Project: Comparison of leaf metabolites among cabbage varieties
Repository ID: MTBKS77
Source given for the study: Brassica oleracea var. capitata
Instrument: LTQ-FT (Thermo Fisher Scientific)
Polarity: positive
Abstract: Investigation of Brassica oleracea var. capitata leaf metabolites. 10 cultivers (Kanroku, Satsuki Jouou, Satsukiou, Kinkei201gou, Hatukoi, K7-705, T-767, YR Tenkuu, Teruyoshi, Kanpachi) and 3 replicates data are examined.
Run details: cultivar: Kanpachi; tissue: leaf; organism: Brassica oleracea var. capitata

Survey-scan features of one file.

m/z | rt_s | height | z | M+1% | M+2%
818.369 | 256 | 6.1e3 | - | - | -
1419.689 | 256 | 4.6e3 | - | - | -
812.375 | 256 | 3.7e3 | - | - | -
812.402 | 256 | 2.4e3 | - | - | -
267.951 | 257 | 2.8e4 | - | - | -
821.390 | 257 | 3.4e3 | - | - | -
1217.647 | 257 | 2.1e3 | - | - | -
1081.222 | 259 | 6.1e3 | - | - | -
1280.559 | 259 | 3.5e3 | - | - | -
309.008 | 260 | 3.4e3 | - | - | -
810.340 | 262 | 1.8e4 | 2 | 83 | -
307.989 | 262 | 7.3e3 | - | - | -
308.009 | 262 | 5.1e3 | - | - | -
1125.727 | 262 | 4.2e3 | - | - | -
1123.794 | 262 | 3.8e3 | 1 | 55 | -
818.438 | 265 | 3.4e3 | - | - | -
1118.688 | 265 | 3.3e3 | - | - | -
609.326 | 265 | 2.6e3 | - | - | -
1141.661 | 266 | 5.3e3 | - | - | -
844.459 | 266 | 4.2e3 | - | - | -
1337.880 | 270 | 3.9e3 | - | - | -
1233.552 | 273 | 3.9e3 | - | - | -
1080.220 | 275 | 2.9e3 | - | - | -
609.269 | 278 | 4.4e4 | - | - | -
611.276 | 278 | 3.0e3 | - | - | -
1139.577 | 278 | 1.7e3 | - | - | -
378.031 | 281 | 8.2e3 | - | - | -
267.951 | 283 | 3.5e4 | - | - | -
265.954 | 283 | 3.3e4 | - | - | -
380.032 | 283 | 1.6e4 | - | - | -
310.998 | 283 | 8.4e3 | - | - | -
309.986 | 283 | 7.5e3 | - | - | -
1362.770 | 283 | 6.3e3 | - | - | -
1217.649 | 283 | 2.4e3 | - | - | -
235.179 | 284 | 3.8e4 | - | - | -
1101.616 | 284 | 1.2e4 | 1 | 80 | -
811.902 | 284 | 1.0e4 | - | - | -
611.263 | 284 | 6.7e3 | - | - | -
310.994 | 284 | 5.6e3 | - | - | -
1127.695 | 286 | 2.5e3 | - | - | -
311.002 | 288 | 3.5e4 | - | - | -
265.954 | 288 | 2.4e4 | - | - | -
267.951 | 288 | 2.3e4 | - | - | -
379.038 | 288 | 6.7e3 | - | - | -
307.989 | 288 | 6.3e3 | - | - | -
835.412 | 288 | 5.6e3 | - | - | -
1218.479 | 288 | 2.8e3 | - | - | -
821.891 | 288 | 1.8e3 | - | - | -
309.001 | 291 | 5.0e3 | - | - | -
609.325 | 291 | 2.8e3 | - | - | -
1123.718 | 292 | 1.6e4 | - | - | -
1124.538 | 292 | 3.5e3 | - | - | -
1125.620 | 294 | 3.0e3 | - | - | -
810.840 | 296 | 1.3e4 | - | - | -
609.229 | 296 | 8.1e3 | - | - | -
811.341 | 296 | 5.3e3 | - | - | -
821.390 | 298 | 3.2e3 | - | - | -
1114.601 | 299 | 2.1e3 | - | - | -
235.179 | 301 | 4.3e4 | 1 | 22 | -
540.612 | 301 | 2.8e4 | 3 | 62 | -
380.032 | 301 | 2.1e4 | - | - | -
834.909 | 301 | 1.6e4 | - | - | -
1101.617 | 301 | 1.5e4 | - | - | -
612.290 | 301 | 1.5e4 | - | - | -
1080.886 | 301 | 1.4e4 | - | - | -
269.948 | 301 | 1.3e4 | - | - | -
377.041 | 301 | 1.2e4 | - | - | -
818.899 | 301 | 1.1e4 | - | - | -
376.028 | 301 | 8.8e3 | - | - | -
1123.052 | 301 | 5.9e3 | - | - | -
812.403 | 301 | 5.2e3 | - | - | -
819.372 | 301 | 3.6e3 | - | - | -
1126.049 | 312 | 5.2e3 | - | - | -
310.002 | 314 | 4.7e4 | - | - | -
309.986 | 314 | 1.2e4 | - | - | -
1118.693 | 314 | 5.8e3 | - | - | -
1220.570 | 314 | 4.1e3 | - | - | -
311.982 | 314 | 1.9e3 | - | - | -
625.277 | 315 | 4.2e4 | 1 | 31 | -
1118.726 | 315 | 4.1e4 | - | - | -
312.998 | 315 | 3.6e4 | - | - | -
1360.765 | 315 | 3.0e4 | 2 | 225 | -
641.272 | 315 | 2.7e4 | - | - | -
1101.627 | 315 | 2.5e4 | 1 | 39 | -
308.006 | 315 | 2.4e4 | - | - | -
834.410 | 315 | 2.3e4 | 2 | 103 | -
1114.556 | 315 | 2.3e4 | 2 | 151 | -
307.989 | 315 | 2.1e4 | - | - | -
579.271 | 315 | 1.6e4 | - | - | -
541.283 | 315 | 1.6e4 | - | - | -
1080.557 | 315 | 1.4e4 | - | - | -
269.948 | 315 | 1.4e4 | - | - | -
1080.890 | 315 | 1.2e4 | - | - | -
313.992 | 315 | 1.2e4 | - | - | -
1104.709 | 315 | 1.2e4 | - | - | -
1081.224 | 315 | 8.8e3 | - | - | -
1495.769 | 315 | 8.5e3 | - | - | -
608.272 | 315 | 8.3e3 | - | - | -
378.028 | 315 | 8.0e3 | - | - | -
1101.555 | 315 | 6.4e3 | - | - | -
810.980 | 315 | 4.2e3 | - | - | -
267.951 | 317 | 3.0e4 | - | - | -
311.988 | 317 | 1.2e4 | - | - | -
307.994 | 320 | 4.9e4 | 1 | 15 | 77
235.179 | 320 | 4.0e4 | - | - | -
235.176 | 320 | 2.7e4 | - | - | -
308.997 | 320 | 7.3e3 | - | - | -
818.396 | 320 | 6.8e3 | 2 | 140 | -
265.951 | 320 | 5.5e3 | - | - | -
236.184 | 321 | 3.7e4 | - | - | -
378.025 | 321 | 7.0e3 | - | - | -
1080.221 | 321 | 6.3e3 | - | - | -
235.185 | 321 | 3.2e3 | - | - | -
265.954 | 325 | 1.1e4 | - | - | -
312.998 | 329 | 8.2e3 | - | - | -
642.275 | 329 | 2.8e3 | - | - | -
1233.553 | 330 | 2.8e3 | - | - | -
1127.696 | 330 | 2.4e3 | - | - | -
843.437 | 333 | 2.1e3 | - | - | -
310.008 | 333 | 1.6e3 | - | - | -
308.012 | 333 | 1.2e3 | - | - | -
821.860 | 335 | 1.3e3 | - | - | -
1141.661 | 337 | 5.1e3 | - | - | -
986.308 | 337 | 2.7e3 | - | - | -
1140.581 | 337 | 1.4e3 | - | - | -
309.004 | 340 | 2.4e4 | - | - | -
312.998 | 340 | 8.9e3 | - | - | -
1218.648 | 340 | 1.9e3 | - | - | -
609.221 | 340 | 1.9e3 | - | - | -
1123.826 | 342 | 1.5e3 | - | - | -
610.274 | 344 | 1.0e4 | - | - | -
1125.726 | 349 | 3.5e3 | - | - | -
1218.465 | 349 | 2.1e3 | - | - | -
822.410 | 351 | 5.0e3 | - | - | -
812.405 | 351 | 2.1e3 | - | - | -
843.408 | 351 | 1.3e3 | - | - | -
821.390 | 352 | 3.1e3 | - | - | -
382.030 | 352 | 2.9e3 | - | - | -
1125.614 | 356 | 4.6e3 | - | - | -
1280.556 | 356 | 1.9e3 | - | - | -
307.989 | 358 | 8.1e3 | - | - | -
1118.652 | 358 | 2.7e3 | 1 | 54 | -
1217.645 | 358 | 1.6e3 | - | - | -
609.348 | 358 | 1.6e3 | - | - | -
267.951 | 360 | 2.0e4 | - | - | -
1123.720 | 360 | 1.6e4 | - | - | -
377.041 | 360 | 7.8e3 | - | - | -
1220.566 | 360 | 3.6e3 | - | - | -
1102.559 | 360 | 2.8e3 | - | - | -
1102.786 | 360 | 2.1e3 | - | - | -
610.274 | 367 | 1.1e4 | - | - | -
380.031 | 369 | 3.6e4 | - | - | -
1101.632 | 369 | 2.6e4 | - | - | -
1120.733 | 369 | 8.0e3 | - | - | -
384.150 | 373 | 4.3e4 | - | - | -
377.041 | 373 | 2.7e4 | - | - | -
379.038 | 373 | 2.0e4 | - | - | -
1101.616 | 373 | 9.9e3 | - | - | -
556.167 | 375 | 2.8e4 | - | - | -
191.103 | 375 | 1.7e4 | - | - | -
361.134 | 375 | 1.5e4 | - | - | -
147.075 | 375 | 6.1e3 | - | - | -
203.150 | 376 | 2.7e4 | - | - | -
1189.434 | 377 | 4.1e4 | 1 | 51 | -
377.041 | 379 | 3.4e4 | - | - | -
1140.653 | 379 | 2.7e4 | - | - | -
414.045 | 379 | 1.7e4 | - | - | -
379.038 | 382 | 2.5e4 | - | - | -
441.099 | 382 | 2.4e4 | - | - | -
476.161 | 382 | 2.3e4 | - | - | -
249.206 | 382 | 2.1e4 | - | - | -
381.087 | 382 | 1.0e4 | - | - | -
381.070 | 383 | 4.5e4 | - | - | -
475.177 | 383 | 3.7e4 | - | - | -
490.196 | 383 | 3.5e4 | - | - | -
494.147 | 383 | 3.0e4 | - | - | -
707.221 | 385 | 3.4e4 | - | - | -
458.181 | 385 | 2.9e4 | - | - | -
723.162 | 385 | 2.7e4 | - | - | -
1178.384 | 385 | 2.4e4 | - | - | -
522.185 | 385 | 1.2e4 | - | - | -
652.229 | 386 | 4.7e4 | - | - | -
543.132 | 386 | 4.5e4 | - | - | -
505.176 | 386 | 3.7e4 | - | - | -
1027.355 | 386 | 3.4e4 | - | - | -
489.177 | 386 | 1.1e4 | - | - | -
702.234 | 388 | 4.9e4 | 1 | 23 | -
832.292 | 388 | 4.8e4 | - | - | -
1174.407 | 388 | 3.9e4 | - | - | -
264.074 | 388 | 2.2e4 | - | - | -
377.041 | 390 | 3.7e4 | - | - | -
381.084 | 390 | 3.1e4 | - | - | -
381.035 | 390 | 1.7e4 | - | - | -
723.212 | 390 | 1.1e4 | - | - | -
723.181 | 391 | 2.2e4 | - | - | -
606.164 | 391 | 9.7e3 | - | - | -
965.330 | 393 | 3.9e4 | - | - | -
222.097 | 393 | 3.8e4 | - | - | -
249.206 | 393 | 2.7e4 | - | - | -
441.100 | 393 | 2.2e4 | - | - | -
475.177 | 395 | 4.0e4 | - | - | -
302.027 | 395 | 4.0e4 | - | - | -
335.056 | 395 | 2.0e4 | - | - | -
376.046 | 395 | 1.0e4 | - | - | -
415.101 | 397 | 2.9e4 | - | - | -
609.301 | 397 | 1.4e4 | - | - | -
242.086 | 398 | 3.2e4 | - | - | -
360.156 | 398 | 2.8e4 | - | - | -
147.076 | 398 | 2.6e4 | - | - | -
864.319 | 398 | 2.4e4 | - | - | -
543.113 | 398 | 8.7e3 | - | - | -
656.206 | 400 | 3.0e4 | - | - | -
376.090 | 400 | 8.7e3 | - | - | -
441.110 | 402 | 3.8e4 | - | - | -
611.287 | 402 | 2.9e4 | - | - | -
610.273 | 402 | 1.2e4 | - | - | -
378.039 | 404 | 2.2e4 | - | - | -
263.012 | 404 | 1.3e4 | - | - | -
610.260 | 404 | 1.3e4 | - | - | -
242.083 | 404 | 1.0e4 | - | - | -
309.997 | 404 | 1.0e4 | - | - | -
1118.721 | 405 | 4.5e4 | 1 | 64 | -
571.234 | 405 | 4.1e4 | - | - | -
1139.651 | 405 | 3.8e4 | 1 | 88 | -
540.612 | 405 | 2.6e4 | 3 | 99 | -
810.373 | 405 | 2.0e4 | - | - | -
612.208 | 405 | 1.6e4 | - | - | -
236.183 | 408 | 3.0e4 | - | - | -
147.076 | 408 | 2.1e4 | - | - | -
381.035 | 408 | 1.2e4 | - | - | -
225.060 | 408 | 1.2e4 | - | - | -
249.206 | 410 | 3.0e4 | - | - | -
294.264 | 410 | 1.7e4 | - | - | -
391.284 | 410 | 8.5e3 | - | - | -
1495.762 | 415 | 4.6e4 | - | - | -
379.038 | 415 | 3.7e4 | - | - | -
1103.700 | 415 | 3.3e4 | - | - | -
380.022 | 415 | 1.7e4 | - | - | -
235.183 | 417 | 1.7e4 | - | - | -
1101.618 | 424 | 1.3e4 | - | - | -
235.179 | 426 | 4.4e4 | - | - | -
147.075 | 426 | 1.0e4 | - | - | -
249.206 | 429 | 3.3e4 | - | - | -
366.285 | 429 | 2.6e4 | - | - | -
1146.753 | 429 | 1.5e4 | - | - | -
380.037 | 431 | 9.6e3 | - | - | -
147.076 | 433 | 2.3e4 | - | - | -
381.035 | 433 | 1.8e4 | - | - | -
294.264 | 436 | 1.7e4 | - | - | -
1102.618 | 436 | 7.4e3 | - | - | -
811.401 | 438 | 1.8e4 | - | - | -
382.029 | 438 | 1.5e4 | - | - | -
379.038 | 440 | 4.2e4 | - | - | -
1139.650 | 440 | 4.0e4 | - | - | -
376.042 | 440 | 2.7e4 | - | - | -
610.306 | 440 | 9.1e3 | - | - | -
325.112 | 442 | 1.2e4 | - | - | -
266.232 | 444 | 3.6e4 | - | - | -
236.184 | 444 | 3.5e4 | - | - | -
235.176 | 444 | 3.1e4 | - | - | -
540.611 | 444 | 2.3e4 | - | - | -
1123.676 | 444 | 1.7e4 | - | - | -
610.273 | 444 | 1.6e4 | - | - | -
473.072 | 444 | 1.1e4 | - | - | -
810.436 | 446 | 1.6e4 | - | - | -
612.207 | 449 | 2.6e4 | - | - | -
147.076 | 449 | 2.1e4 | - | - | -
1140.652 | 451 | 1.9e4 | - | - | -
1119.647 | 453 | 8.2e3 | - | - | -
360.150 | 455 | 4.0e4 | - | - | -
236.184 | 455 | 3.5e4 | - | - | -
818.412 | 455 | 1.5e4 | 2 | 87 | -
223.537 | 455 | 9.6e3 | - | - | -
609.233 | 455 | 7.6e3 | - | - | -
810.900 | 457 | 3.5e4 | - | - | -
224.185 | 457 | 1.4e4 | - | - | -
324.207 | 457 | 9.8e3 | - | - | -
242.087 | 457 | 9.8e3 | - | - | -
360.155 | 457 | 5.4e3 | - | - | -
1118.642 | 458 | 1.6e4 | - | - | -
610.210 | 458 | 1.4e4 | - | - | -
360.141 | 458 | 6.8e3 | - | - | -
235.182 | 460 | 1.8e4 | - | - | -
641.270 | 460 | 1.3e4 | - | - | -
612.208 | 460 | 1.3e4 | - | - | -
611.264 | 460 | 6.4e3 | - | - | -
210.061 | 464 | 2.6e4 | - | - | -
427.016 | 465 | 1.4e4 | - | - | -
540.611 | 467 | 3.7e4 | - | - | -
207.159 | 467 | 8.3e3 | - | - | -
294.264 | 469 | 1.4e4 | - | - | -
249.206 | 471 | 2.7e4 | - | - | -
230.990 | 471 | 2.4e4 | - | - | -
266.228 | 471 | 7.6e3 | - | - | -
223.532 | 471 | 7.5e3 | - | - | -
610.305 | 471 | 5.8e3 | - | - | -
1495.773 | 473 | 1.1e4 | - | - | -
409.019 | 475 | 2.5e4 | - | - | -
437.972 | 478 | 3.0e4 | - | - | -
906.929 | 478 | 1.6e4 | - | - | -
236.184 | 480 | 2.9e4 | - | - | -
230.990 | 480 | 2.2e4 | - | - | -
551.852 | 480 | 1.1e4 | - | - | -
618.035 | 480 | 7.2e3 | - | - | -
1102.741 | 480 | 6.9e3 | - | - | -
811.877 | 480 | 5.0e3 | - | - | -
402.087 | 482 | 1.9e4 | - | - | -
906.428 | 484 | 1.4e4 | - | - | -
162.076 | 484 | 6.1e3 | - | - | -
409.019 | 486 | 4.0e4 | - | - | -
159.112 | 486 | 1.3e4 | - | - | -
402.087 | 488 | 3.0e4 | - | - | -
249.206 | 488 | 2.8e4 | - | - | -
391.284 | 488 | 1.3e4 | - | - | -
282.279 | 488 | 6.8e3 | - | - | -
437.972 | 490 | 3.4e4 | - | - | -
236.185 | 490 | 2.3e4 | - | - | -
230.990 | 490 | 2.0e4 | - | - | -
210.059 | 490 | 1.4e4 | - | - | -
438.980 | 494 | 2.5e4 | - | - | -
210.058 | 494 | 1.6e4 | - | - | -
379.967 | 494 | 1.3e4 | - | - | -
198.185 | 494 | 9.8e3 | - | - | -
195.087 | 496 | 1.3e4 | - | - | -
351.013 | 496 | 9.5e3 | - | - | -
409.008 | 496 | 6.0e3 | - | - | -
210.062 | 500 | 1.1e4 | - | - | -
377.047 | 500 | 6.2e3 | - | - | -
310.113 | 504 | 1.3e4 | - | - | -
308.000 | 504 | 1.1e4 | - | - | -
329.006 | 504 | 9.0e3 | - | - | -
249.206 | 507 | 1.8e4 | - | - | -
378.039 | 509 | 2.7e4 | - | - | -
381.035 | 509 | 1.5e4 | - | - | -
1102.623 | 509 | 9.6e3 | - | - | -
441.066 | 513 | 2.0e4 | - | - | -
1104.704 | 513 | 7.4e3 | - | - | -
1101.734 | 513 | 7.0e3 | - | - | -
249.201 | 513 | 5.7e3 | - | - | -
324.207 | 515 | 1.0e4 | - | - | -
366.285 | 515 | 6.0e3 | - | - | -
198.185 | 517 | 1.1e4 | - | - | -
224.185 | 517 | 1.1e4 | - | - | -
267.236 | 517 | 5.1e3 | - | - | -
159.113 | 518 | 2.4e4 | - | - | -
540.612 | 518 | 2.3e4 | - | - | -
380.022 | 518 | 1.2e4 | - | - | -
424.040 | 518 | 8.9e3 | - | - | -
223.536 | 518 | 8.3e3 | - | - | -
441.066 | 521 | 2.2e4 | - | - | -
409.019 | 521 | 1.3e4 | - | - | -
195.088 | 521 | 1.1e4 | - | - | -
294.264 | 521 | 8.1e3 | - | - | -
1119.645 | 521 | 5.5e3 | - | - | -
381.035 | 524 | 1.3e4 | - | - | -
610.211 | 524 | 1.3e4 | - | - | -
437.972 | 528 | 1.3e4 | - | - | -
360.150 | 528 | 1.0e4 | - | - | -
207.159 | 528 | 6.5e3 | - | - | -
224.185 | 530 | 1.3e4 | - | - | -
195.087 | 530 | 1.0e4 | - | - | -
380.036 | 530 | 8.7e3 | - | - | -
540.612 | 532 | 3.1e4 | - | - | -
381.035 | 535 | 1.5e4 | - | - | -
235.182 | 537 | 2.0e4 | - | - | -
812.417 | 537 | 9.1e3 | - | - | -
907.430 | 537 | 6.6e3 | - | - | -
266.232 | 543 | 3.8e4 | - | - | -
249.206 | 543 | 2.1e4 | - | - | -
198.185 | 543 | 1.2e4 | - | - | -
610.305 | 543 | 7.5e3 | - | - | -
377.068 | 545 | 7.3e3 | - | - | -
171.076 | 548 | 1.8e4 | - | - | -
324.206 | 548 | 1.1e4 | - | - | -
223.538 | 548 | 8.5e3 | - | - | -
810.454 | 548 | 5.2e3 | - | - | -
223.531 | 551 | 4.5e3 | - | - | -
1123.676 | 553 | 1.3e4 | 1 | 86 | -
540.612 | 555 | 2.5e4 | - | - | -
469.353 | 555 | 2.0e4 | - | - | -
259.092 | 555 | 1.5e4 | - | - | -
294.264 | 555 | 7.8e3 | - | - | -
811.902 | 555 | 7.0e3 | - | - | -
381.024 | 555 | 5.3e3 | - | - | -
236.184 | 557 | 2.9e4 | - | - | -
171.076 | 557 | 2.3e4 | - | - | -
309.997 | 557 | 7.7e3 | - | - | -
640.286 | 557 | 5.5e3 | - | - | -
551.852 | 562 | 1.2e4 | - | - | -
224.185 | 564 | 1.5e4 | - | - | -
249.201 | 568 | 5.2e3 | - | - | -
610.233 | 568 | 3.7e3 | - | - | -
267.236 | 570 | 4.7e3 | - | - | -
381.035 | 572 | 1.6e4 | - | - | -
223.537 | 572 | 7.8e3 | - | - | -
612.208 | 575 | 1.7e4 | - | - | -
195.087 | 577 | 1.0e4 | - | - | -
810.955 | 577 | 6.0e3 | - | - | -
266.232 | 582 | 3.4e4 | - | - | -
1147.755 | 582 | 1.1e4 | - | - | -
